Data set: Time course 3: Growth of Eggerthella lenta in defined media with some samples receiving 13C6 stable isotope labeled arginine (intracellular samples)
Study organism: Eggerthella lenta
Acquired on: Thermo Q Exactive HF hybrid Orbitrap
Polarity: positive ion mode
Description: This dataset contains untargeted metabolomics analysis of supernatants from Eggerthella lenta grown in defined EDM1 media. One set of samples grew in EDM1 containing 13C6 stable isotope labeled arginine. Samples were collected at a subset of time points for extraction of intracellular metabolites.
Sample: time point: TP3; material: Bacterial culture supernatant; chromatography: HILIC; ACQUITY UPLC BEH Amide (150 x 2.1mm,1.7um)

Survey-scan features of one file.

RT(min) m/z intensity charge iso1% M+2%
7.36 375.0107 1.3e5 - - -
7.36 61.0109 1.1e5 - - -
7.36 245.0046 9.9e4 - - -
7.36 377.0115 9.0e4 - - -
7.36 248.9751 8.8e4 - - -
7.36 352.0213 7.6e4 - - -
7.36 355.0291 6.1e4 - - -
7.36 151.0556 5.6e4 - - -
7.36 239.9544 5.0e4 - - -
7.36 200.0745 4.5e4 - - -
7.36 134.0312 4.4e4 - - -
7.37 123.0554 7.7e5 1 12 -
7.37 175.1192 8.4e4 - - -
7.38 249.9831 9.1e4 - - -
7.38 214.1225 4.9e4 - - -
7.39 161.1107 6.2e5 - - -
7.39 84.0809 1.6e5 - - -
7.39 163.1114 8.7e4 - - -
7.39 132.0959 4.4e4 - - -
7.40 90.0551 2.0e5 - - -
7.40 88.0758 1.7e5 - - -
7.40 86.0602 1.6e5 - - -
7.40 104.0707 1.5e5 - - -
7.40 60.0446 1.4e5 - - -
7.40 196.1806 9.4e4 - - -
7.40 214.0533 7.0e4 - - -
7.40 213.2077 5.8e4 - - -
7.40 214.9773 5.8e4 - - -
7.40 214.1297 4.7e4 - - -
7.42 103.0868 8.7e4 - - -
7.44 105.0700 1.4e5 - - -
7.44 145.0973 9.3e4 - - -
7.44 210.1247 6.2e4 - - -
7.45 70.0653 3.2e5 - - -
7.45 214.0343 2.2e5 - - -
7.45 60.0446 1.3e5 - - -
7.45 198.1769 1.3e5 - - -
7.45 142.9482 4.5e4 - - -
7.48 90.0551 1.9e5 - - -
7.48 195.1215 4.5e4 - - -
7.49 115.0869 5.7e5 - - -
7.49 122.0635 1.5e5 - - -
7.49 105.0370 1.1e5 - - -
7.49 132.1078 4.7e4 - - -
7.51 194.1180 3.0e5 - - -
7.51 70.0652 2.6e5 - - -
7.52 60.0446 1.4e5 - - -
7.52 215.0808 7.0e4 - - -
7.52 186.9813 4.7e4 - - -
7.53 88.0758 1.5e5 - - -
7.54 151.1094 7.3e5 - - -
7.54 184.9855 9.1e4 - - -
7.54 231.1108 7.1e4 - - -
7.55 196.1657 2.0e5 - - -
7.55 214.1434 1.3e5 - - -
7.55 64.0160 1.0e5 - - -
7.55 89.0710 5.5e4 - - -
7.57 90.9767 8.2e4 - - -
7.58 72.0810 5.5e5 - - -
7.58 107.9668 4.9e4 - - -
7.59 196.1800 7.0e4 - - -
7.59 121.0863 5.0e4 - - -
7.59 304.8934 4.9e4 - - -
7.60 214.1369 5.3e4 - - -
7.60 99.0917 4.9e4 - - -
7.61 214.0607 8.8e4 - - -
7.61 216.9232 5.2e4 - - -
7.62 132.1133 5.3e5 - - -
7.62 120.1036 3.6e5 - - -
7.62 137.1301 2.5e5 - - -
7.62 154.0952 1.3e5 - - -
7.62 133.1166 1.0e5 - - -
7.62 165.0637 4.7e4 - - -
7.63 226.0453 4.2e5 - - -
7.63 116.0619 2.9e5 - - -
7.63 236.1083 1.9e5 - - -
7.63 84.0809 1.7e5 - - -
7.63 362.0201 1.6e5 - - -
7.63 98.0602 1.1e5 - - -
7.63 175.1192 7.8e4 - - -
7.63 294.0328 6.4e4 - - -
7.63 116.0537 6.0e4 - - -
7.63 430.0077 4.9e4 - - -
7.64 116.0930 3.9e5 - - -
7.64 136.0758 2.7e5 - - -
7.64 116.0466 1.8e5 - - -
7.64 157.0974 8.4e4 - - -
7.65 165.0549 1.2e5 - - -
7.65 234.0347 7.7e4 - - -
7.65 130.0499 7.6e4 - - -
7.65 268.0977 7.3e4 - - -
7.66 362.9265 5.5e5 1 7 -
7.66 430.9143 4.2e5 - - -
7.66 224.1339 2.1e5 - - -
7.66 116.0824 1.8e5 - - -
7.66 566.8894 1.5e5 - - -
7.66 211.0693 1.0e5 - - -
7.66 170.0805 8.3e4 - - -
7.66 634.8760 7.3e4 - - -
7.66 140.0684 6.1e4 - - -
7.66 185.1149 5.9e4 - - -
7.66 702.8640 4.9e4 - - -
7.67 64.0160 7.5e5 - - -
7.67 294.9391 3.4e5 - - -
7.67 246.1158 3.3e5 - - -
7.67 498.9019 2.2e5 - - -
7.67 218.1516 2.1e5 - - -
7.67 207.1070 1.3e5 - - -
7.67 115.7184 1.3e5 - - -
7.67 220.1675 9.7e4 - - -
7.67 180.0746 8.8e4 - - -
7.67 567.9591 7.3e4 - - -
7.67 245.1129 5.9e4 - - -
7.67 118.0713 4.6e4 - - -
7.67 304.0595 4.4e4 - - -
7.69 116.0475 7.5e5 1 6 -
7.69 298.0252 6.3e5 - - -
7.69 116.0796 4.8e5 - - -
7.69 363.9969 3.0e5 - - -
7.69 230.0375 2.6e5 - - -
7.69 431.9844 2.5e5 - - -
7.69 165.1314 2.1e5 - - -
7.69 366.0127 2.0e5 - - -
7.69 499.9718 2.0e5 - - -
7.69 433.0548 1.9e5 - - -
7.69 434.0005 1.9e5 - - -
7.69 501.9876 1.6e5 - - -
7.69 116.0965 1.3e5 - - -
7.69 116.4246 1.2e5 - - -
7.69 569.9750 1.1e5 - - -
7.69 118.1090 1.1e5 - - -
7.69 571.0450 8.3e4 - - -
7.69 118.0951 8.1e4 - - -
7.69 119.0784 6.9e4 - - -
7.69 297.0130 6.6e4 - - -
7.70 118.0823 2.3e5 - - -
7.70 503.0582 1.0e5 - - -
7.70 504.1283 7.0e4 - - -
7.70 569.0293 5.1e4 - - -
7.72 148.0985 5.5e5 - - -
7.72 161.0379 5.3e5 - - -
7.72 365.0675 2.5e5 - - -
7.72 367.0830 1.6e5 - - -
7.72 162.1126 1.5e5 - - -
7.72 331.1689 1.4e5 - - -
7.72 435.0702 1.1e5 - - -
7.72 189.0871 1.1e5 - - -
7.72 311.2331 9.8e4 - - -
7.72 502.1129 7.6e4 - - -
7.72 214.2047 6.9e4 - - -
7.72 501.0426 6.4e4 - - -
7.72 190.0902 4.4e4 - - -
7.73 87.0918 4.2e5 - - -
7.73 138.0526 3.1e5 - - -
7.73 434.1252 2.9e5 - - -
7.73 297.0799 2.6e5 - - -
7.73 95.0492 2.3e5 - - -
7.73 436.1408 2.1e5 - - -
7.73 115.7205 2.0e5 - - -
7.73 116.4225 1.9e5 - - -
7.73 329.1534 1.9e5 - - -
7.73 74.0601 1.6e5 - - -
7.73 299.0957 1.1e5 - - -
7.73 438.1564 7.7e4 - - -
7.73 412.1434 7.7e4 - - -
7.73 214.0548 7.4e4 - - -
7.73 233.1219 5.0e4 - - -
7.73 197.1668 4.7e4 - - -
7.73 215.1044 9.5e4 - - -
7.73 195.1222 5.8e4 - - -
7.74 116.0778 3.0e5 - - -
7.74 214.0672 1.6e5 - - -
7.75 77.0389 6.4e5 1 6 -
7.75 175.1191 7.0e4 - - -
7.75 214.0569 6.5e4 - - -
7.75 118.0953 5.4e4 - - -
7.77 196.1787 1.5e5 - - -
7.77 213.2081 9.2e4 - - -
7.77 165.0636 6.5e4 - - -
7.77 214.0705 3.3e5 - - -
7.77 268.1900 1.2e5 - - -
7.77 118.0921 1.2e5 - - -
7.77 139.0979 9.8e4 - - -
7.77 216.9230 8.2e4 - - -
7.77 197.1675 8.1e4 - - -
7.77 196.1523 5.5e4 - - -
7.79 229.1553 9.2e4 - - -
7.79 115.1231 6.6e4 - - -
7.79 239.9936 4.9e4 - - -
7.80 87.0918 4.5e5 - - -
7.80 198.1769 2.2e5 - - -
7.80 105.0448 1.4e5 - - -
7.80 148.0427 7.6e4 - - -
7.80 250.1777 7.5e4 - - -
7.80 88.1121 7.2e4 - - -
7.80 157.0837 6.9e4 - - -
7.80 113.1074 6.2e4 - - -
7.80 252.0455 5.6e4 - - -
7.80 172.1335 5.2e4 - - -
7.80 372.8821 4.6e4 - - -
